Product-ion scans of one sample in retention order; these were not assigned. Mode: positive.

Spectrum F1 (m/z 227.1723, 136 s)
> 174.987 100
> 156.974 45
> 148.943 32
> 130.053 61
> 122.966 58
> 120.970 47
> 118.969 27
> 114.957 43
> 114.092 56
> 113.971 51
> 98.965 53
> 96.080 40
> 77.049 24
> 45.028 52

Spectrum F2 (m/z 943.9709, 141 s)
> 919.471 55
> 823.264 100
> 814.595 66
> 748.805 55
> 722.189 91
> 705.724 55
> 644.630 40
> 567.765 98
> 420.815 57
> 408.124 64
> 290.908 11
> 132.986 79
> 56.903 55

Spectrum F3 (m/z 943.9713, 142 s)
> 824.538 42
> 783.060 44
> 714.593 27
> 620.646 100
> 597.818 35
> 553.847 90
> 480.472 83

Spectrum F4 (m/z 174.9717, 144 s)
> 174.968 76
> 156.965 100
> 138.955 52
> 120.953 60

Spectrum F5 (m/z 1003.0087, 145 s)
> 943.984 100
> 915.679 32
> 789.987 43
> 697.721 30
> 692.788 40
> 670.047 30
> 649.901 32
> 647.139 31
> 636.208 37
> 599.147 34
> 596.155 29
> 525.893 34
> 498.495 46
> 420.195 45

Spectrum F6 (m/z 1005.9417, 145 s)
> 1005.942 100
> 946.011 11
> 944.025 34
> 943.949 40
> 832.611 44
> 767.802 35
> 733.929 29
> 718.781 45
> 589.728 61
> 254.869 5

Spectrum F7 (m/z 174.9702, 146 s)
> 174.974 31
> 157.963 33
> 157.077 18
> 156.959 36
> 154.018 37
> 140.945 39
> 140.001 28
> 138.952 100
> 120.950 51
> 116.973 34
> 106.992 42
> 99.108 39

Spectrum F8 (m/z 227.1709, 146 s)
> 194.907 43
> 192.911 39
> 184.961 16
> 156.977 44
> 139.883 47
> 115.983 16
> 114.090 100
> 104.956 48

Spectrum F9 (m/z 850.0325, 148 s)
> 808.098 43
> 807.997 100
> 715.561 41
> 683.129 28
> 675.981 41
> 667.854 41
> 652.802 26
> 544.801 41
> 537.961 68
> 508.871 39
> 501.994 30
> 441.979 30
> 129.985 34
> 126.942 27

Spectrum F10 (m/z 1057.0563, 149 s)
> 999.843 24
> 947.455 23
> 945.058 34
> 944.988 32
> 943.986 100
> 943.495 20
> 883.385 24
> 880.028 20
> 821.996 21
> 560.706 20
> 300.063 20
> 276.871 21
> 136.074 91
> 132.908 23

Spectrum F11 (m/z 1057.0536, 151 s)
> 948.650 17
> 946.000 17
> 945.002 19
> 944.406 15
> 943.998 100
> 943.067 14
> 887.613 17
> 779.927 16
> 675.731 18
> 643.119 16
> 161.020 24
> 151.960 25
> 136.073 59
> 99.866 17

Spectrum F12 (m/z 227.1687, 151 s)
> 216.884 3
> 180.060 21
> 174.981 20
> 145.922 22
> 116.967 22
> 115.974 4
> 115.093 23
> 114.091 100
> 96.076 23

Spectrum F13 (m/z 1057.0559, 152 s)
> 944.984 15
> 943.988 100
> 943.379 11
> 878.800 10
> 845.733 10
> 836.301 14
> 831.536 10
> 790.009 11
> 749.834 12
> 604.694 10
> 151.046 14
> 137.076 13
> 136.071 42
> 70.903 13

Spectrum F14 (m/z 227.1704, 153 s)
> 200.002 11
> 175.986 13
> 160.069 11
> 142.953 11
> 140.067 13
> 120.957 9
> 118.966 9
> 115.157 3
> 115.087 14
> 115.052 11
> 114.092 100
> 96.078 8
> 89.985 6
> 64.015 15

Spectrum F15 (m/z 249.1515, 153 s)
> 189.052 13
> 173.987 18
> 171.964 21
> 158.078 19
> 154.086 21
> 141.068 19
> 137.075 17
> 137.021 6
> 136.074 100
> 128.916 13
> 124.956 19
> 64.985 13
> 56.036 17

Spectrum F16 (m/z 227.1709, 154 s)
> 172.897 11
> 165.068 13
> 151.073 17
> 140.997 15
> 138.957 14
> 138.934 11
> 129.964 15
> 120.952 11
> 115.085 11
> 114.091 100
> 111.984 13
> 99.961 13
> 96.081 36
> 61.986 16

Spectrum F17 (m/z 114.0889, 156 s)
> 114.093 100

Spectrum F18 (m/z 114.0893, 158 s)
> 114.092 100
> 98.068 14
> 97.926 2

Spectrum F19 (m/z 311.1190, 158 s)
> 276.904 30
> 269.897 25
> 235.063 32
> 216.054 100
> 198.107 45
> 198.043 57
> 189.066 50
> 186.171 22
> 170.051 41
> 152.039 54
> 129.038 52
> 71.985 15

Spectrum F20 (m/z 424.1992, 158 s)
> 295.186 15
> 289.179 12
> 249.917 12
> 234.067 25
> 218.073 14
> 217.053 23
> 216.053 52
> 201.057 16
> 198.042 100
> 188.058 18
> 171.046 20
> 170.049 38
> 152.034 36
> 119.088 13

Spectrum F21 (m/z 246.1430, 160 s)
> 198.135 9
> 162.082 10
> 160.081 12
> 153.069 8
> 152.040 25
> 151.101 9
> 151.074 40
> 142.069 26
> 140.067 11
> 136.073 100
> 133.064 19
> 111.969 8
> 100.983 9
> 54.052 9

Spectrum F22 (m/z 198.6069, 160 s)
> 192.061 45
> 188.058 100
> 182.084 43
> 174.979 42
> 170.017 47
> 156.959 49
> 154.077 45
> 152.041 38
> 138.952 43
> 135.938 45
> 122.977 57
> 120.951 49
> 116.926 42
> 106.988 41

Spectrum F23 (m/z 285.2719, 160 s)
> 283.137 24
> 269.147 35
> 225.092 20
> 216.047 17
> 208.930 18
> 202.855 20
> 199.114 21
> 188.057 16
> 174.071 16
> 171.102 20
> 170.051 17
> 163.047 21
> 160.071 39
> 151.077 100

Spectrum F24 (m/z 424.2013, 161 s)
> 311.128 24
> 309.977 14
> 272.931 15
> 234.065 25
> 217.051 18
> 216.053 45
> 199.048 28
> 198.044 100
> 170.050 38
> 152.046 17
> 149.135 16
> 143.082 17
> 123.081 15
> 114.090 16

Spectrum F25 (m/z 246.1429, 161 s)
> 222.003 14
> 213.082 14
> 202.063 23
> 188.067 14
> 170.051 22
> 160.076 33
> 159.076 17
> 158.976 13
> 151.075 31
> 142.065 16
> 136.124 19
> 136.073 100
> 115.097 16
> 89.119 14

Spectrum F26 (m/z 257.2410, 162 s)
> 188.872 43
> 179.913 33
> 170.048 50
> 170.025 100
> 168.960 30
> 167.865 43
> 165.972 14
> 158.976 38
> 131.932 17
> 130.999 19

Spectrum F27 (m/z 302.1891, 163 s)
> 263.895 29
> 261.096 35
> 202.114 30
> 198.071 45
> 179.070 35
> 150.951 31
> 128.107 41
> 123.119 64
> 121.069 34
> 102.093 100
> 95.085 23
> 72.952 33
> 67.050 28
> 59.057 24

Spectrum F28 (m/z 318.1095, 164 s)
> 316.113 36
> 300.098 38
> 262.056 35
> 261.952 33
> 260.065 100
> 219.034 35
> 215.918 34
> 176.111 36
> 156.007 33
> 134.102 36
> 129.092 37
> 126.011 42
> 102.096 42
> 80.966 38

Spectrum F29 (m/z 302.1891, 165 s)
> 263.892 10
> 150.135 11
> 129.099 10
> 128.111 21
> 128.038 11
> 124.124 12
> 124.052 15
> 123.115 36
> 108.092 10
> 103.090 12
> 102.112 11
> 102.092 100
> 95.091 10
> 94.075 11

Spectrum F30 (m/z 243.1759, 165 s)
> 227.121 50
> 208.005 67
> 202.108 54
> 192.945 60
> 170.961 51
> 169.100 55
> 168.932 65
> 145.054 53
> 134.979 47
> 133.004 62
> 126.053 56
> 104.988 100
> 101.023 59
> 99.040 47

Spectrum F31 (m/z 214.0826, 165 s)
> 188.064 60
> 170.038 41
> 153.101 28
> 152.034 34
> 136.131 11
> 136.070 100
> 114.047 39

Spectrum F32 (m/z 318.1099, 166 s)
> 316.124 99
> 286.084 45
> 262.063 100
> 260.073 44
> 198.090 45
> 197.094 43
> 195.090 40
> 170.955 44
> 168.084 43
> 159.061 43
> 154.016 50
> 137.901 45
> 116.933 42
> 100.001 42

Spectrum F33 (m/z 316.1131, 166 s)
> 300.080 43
> 260.056 100
> 216.122 75
> 197.075 44
> 182.082 41
> 180.076 47
> 179.988 47
> 171.096 41
> 163.113 44
> 154.016 54
> 126.013 46
> 123.078 98
> 108.059 46
> 105.066 44

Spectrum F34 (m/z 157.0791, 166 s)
> 144.076 29
> 138.953 31
> 135.030 14
> 116.937 100
> 97.962 47

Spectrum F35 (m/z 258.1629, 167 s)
> 256.259 19
> 256.163 26
> 254.951 51
> 234.932 29
> 196.921 21
> 178.982 39
> 170.961 100
> 170.054 44
> 168.963 89
> 166.077 40
> 165.048 48
> 162.922 34
> 123.114 48
> 101.029 58

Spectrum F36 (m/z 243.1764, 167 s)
> 203.110 20
> 202.105 48
> 184.175 22
> 184.099 18
> 162.077 20
> 148.969 17
> 145.049 100
> 127.078 19
> 127.034 19
> 124.118 21
> 123.117 29
> 104.105 21
> 103.092 24
> 102.091 89

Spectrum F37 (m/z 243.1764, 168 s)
> 204.116 12
> 202.107 80
> 165.117 16
> 145.049 85
> 145.021 15
> 123.115 70
> 121.876 12
> 121.099 14
> 116.105 13
> 103.093 23
> 102.090 100
> 99.042 19
> 90.981 12
> 89.951 12

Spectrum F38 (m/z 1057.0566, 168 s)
> 945.963 19
> 944.999 48
> 944.936 26
> 944.309 21
> 943.990 100
> 904.175 22
> 756.767 21
> 716.962 24
> 631.172 17
> 489.937 23
> 483.854 17
> 422.384 18
> 290.904 19
> 136.075 100

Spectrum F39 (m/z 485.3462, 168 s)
> 387.279 20
> 385.272 30
> 345.243 24
> 324.192 20
> 302.190 22
> 244.901 20
> 202.108 98
> 184.167 63
> 145.048 25
> 129.104 19
> 128.108 19
> 123.116 22
> 103.096 21
> 102.090 100

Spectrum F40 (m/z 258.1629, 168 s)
> 258.161 38
> 234.929 29
> 200.918 29
> 194.143 18
> 186.951 57
> 182.982 31
> 170.962 46
> 169.180 12
> 169.118 8
> 168.966 100
> 152.039 46
> 113.016 36

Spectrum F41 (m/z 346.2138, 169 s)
> 319.197 27
> 290.155 22
> 278.862 51
> 269.091 23
> 168.978 41
> 155.005 21
> 145.050 42
> 140.964 20
> 134.974 37
> 124.121 31
> 123.116 36
> 103.096 27
> 102.091 100
> 95.089 45

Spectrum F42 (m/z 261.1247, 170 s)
> 217.016 20
> 201.998 17
> 200.983 14
> 198.926 16
> 197.964 25
> 180.950 24
> 170.964 100
> 169.971 14
> 168.965 17
> 144.945 13
> 131.832 18
> 128.893 18
> 120.953 16
> 82.941 18

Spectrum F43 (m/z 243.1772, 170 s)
> 184.173 4
> 145.053 4
> 128.106 11
> 124.119 4
> 123.117 35
> 121.101 5
> 103.093 7
> 103.054 3
> 102.091 100
> 95.086 10
> 94.065 3
> 77.902 2
> 68.926 2
> 46.995 2

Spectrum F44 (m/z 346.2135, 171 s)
> 282.179 28
> 205.076 25
> 157.029 46
> 155.901 34
> 145.106 45
> 145.053 33
> 136.022 58
> 128.107 100
> 102.089 41
> 57.914 5

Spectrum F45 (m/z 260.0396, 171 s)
> 234.941 12
> 216.943 15
> 202.924 10
> 187.997 15
> 170.962 100
> 169.970 12
> 168.965 68
> 165.066 10
> 131.987 10
> 118.973 10
> 113.996 10
> 97.993 15
> 89.042 16
> 44.980 13

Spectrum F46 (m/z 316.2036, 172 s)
> 216.121 61
> 209.080 20
> 197.082 24
> 176.090 27
> 159.065 100
> 156.090 26
> 126.057 32
> 123.115 33
> 116.104 29
> 115.039 66
> 99.989 20
> 99.044 33
> 86.895 23
> 68.975 21

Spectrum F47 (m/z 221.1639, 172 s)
> 195.029 20
> 156.922 38
> 123.113 100
> 116.978 60
> 105.072 45
> 103.104 49
> 103.088 46
> 102.088 95
> 95.085 51

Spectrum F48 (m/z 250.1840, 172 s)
> 228.118 17
> 203.111 15
> 202.107 98
> 178.916 15
> 171.002 19
> 163.082 17
> 145.050 47
> 142.119 55
> 126.053 19
> 124.123 15
> 116.108 100
> 102.090 19
> 101.024 19
> 100.915 19

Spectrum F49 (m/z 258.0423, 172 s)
> 216.946 18
> 202.109 79
> 184.102 16
> 170.963 99
> 169.966 36
> 169.089 15
> 168.965 100
> 150.104 18
> 145.048 41
> 129.063 14
> 123.131 15
> 98.941 14
> 89.040 16
> 70.962 17

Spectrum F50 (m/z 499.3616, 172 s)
> 399.286 48
> 359.259 42
> 348.870 48
> 327.839 40
> 324.217 84
> 302.199 68
> 202.102 72
> 198.185 74
> 184.170 100
> 142.126 38
> 140.149 44
> 123.120 39
> 116.107 97
> 66.082 36

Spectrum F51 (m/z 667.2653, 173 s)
> 667.271 31
> 636.017 33
> 508.189 39
> 397.206 54
> 396.824 30
> 336.158 37
> 274.152 39
> 247.099 33
> 227.019 35
> 214.114 31
> 174.091 100
> 159.078 37
> 137.084 35
> 136.077 37

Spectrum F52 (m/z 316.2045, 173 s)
> 260.062 13
> 216.124 99
> 176.095 15
> 159.064 100
> 144.065 26
> 126.058 29
> 123.116 13
> 116.107 26
> 115.039 63
> 108.907 12
> 102.087 16
> 99.044 35
> 98.866 12
> 66.957 12

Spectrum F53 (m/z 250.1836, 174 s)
> 203.106 32
> 202.103 33
> 173.028 18
> 171.099 14
> 162.077 15
> 147.073 17
> 145.048 53
> 142.143 17
> 127.989 16
> 123.116 64
> 116.105 100
> 102.094 35
> 92.099 14
> 70.037 15

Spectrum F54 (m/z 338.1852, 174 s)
> 258.856 23
> 227.088 12
> 224.841 14
> 223.012 16
> 222.003 20
> 184.165 100
> 155.028 21
> 136.079 21
> 123.120 20
> 123.045 11
> 63.078 17

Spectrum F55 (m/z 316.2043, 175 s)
> 266.875 15
> 216.124 28
> 206.089 13
> 146.028 14
> 142.124 24
> 124.118 13
> 123.117 48
> 119.082 13
> 117.112 21
> 116.107 100
> 115.039 18
> 110.095 15
> 105.043 13
> 101.023 20

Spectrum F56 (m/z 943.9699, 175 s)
> 770.672 41
> 690.829 48
> 680.868 46
> 674.867 52
> 673.953 45
> 635.792 41
> 634.076 41
> 585.232 67
> 480.489 33
> 466.212 41
> 371.889 54
> 207.096 54
> 132.979 46
> 54.058 100

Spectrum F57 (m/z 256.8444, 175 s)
> 202.104 9
> 170.962 60
> 169.969 13
> 168.964 100
> 166.891 3
> 145.051 9
> 128.104 3
> 127.038 3
> 102.090 6
> 101.021 3
> 95.083 3
> 90.045 3
> 89.042 3
> 84.057 3

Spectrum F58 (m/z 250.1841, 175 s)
> 217.019 10
> 208.956 11
> 202.966 11
> 198.186 17
> 143.087 11
> 142.120 21
> 128.105 20
> 125.125 10
> 123.117 38
> 123.074 11
> 117.109 18
> 116.107 100
> 105.062 11
> 102.091 94

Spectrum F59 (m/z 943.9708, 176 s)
> 742.718 60
> 728.655 73
> 706.756 82
> 695.861 98
> 695.683 56
> 657.224 87
> 633.811 47
> 624.749 67
> 601.020 58
> 535.043 67
> 465.886 64
> 384.894 76
> 276.166 100
> 133.982 93

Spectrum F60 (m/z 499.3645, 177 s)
> 499.371 42
> 368.176 18
> 359.244 27
> 334.967 25
> 316.207 30
> 302.194 22
> 300.215 34
> 216.958 29
> 198.202 32
> 184.161 32
> 129.104 32
> 124.123 29
> 116.107 100
> 102.092 50

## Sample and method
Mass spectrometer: maXis
Study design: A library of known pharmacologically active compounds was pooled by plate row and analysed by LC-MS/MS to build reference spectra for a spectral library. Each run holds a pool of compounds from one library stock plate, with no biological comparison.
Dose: 10 µM
Run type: standard
Extract: methanol
Project: NIH Pharmacologically Active Library
MassIVE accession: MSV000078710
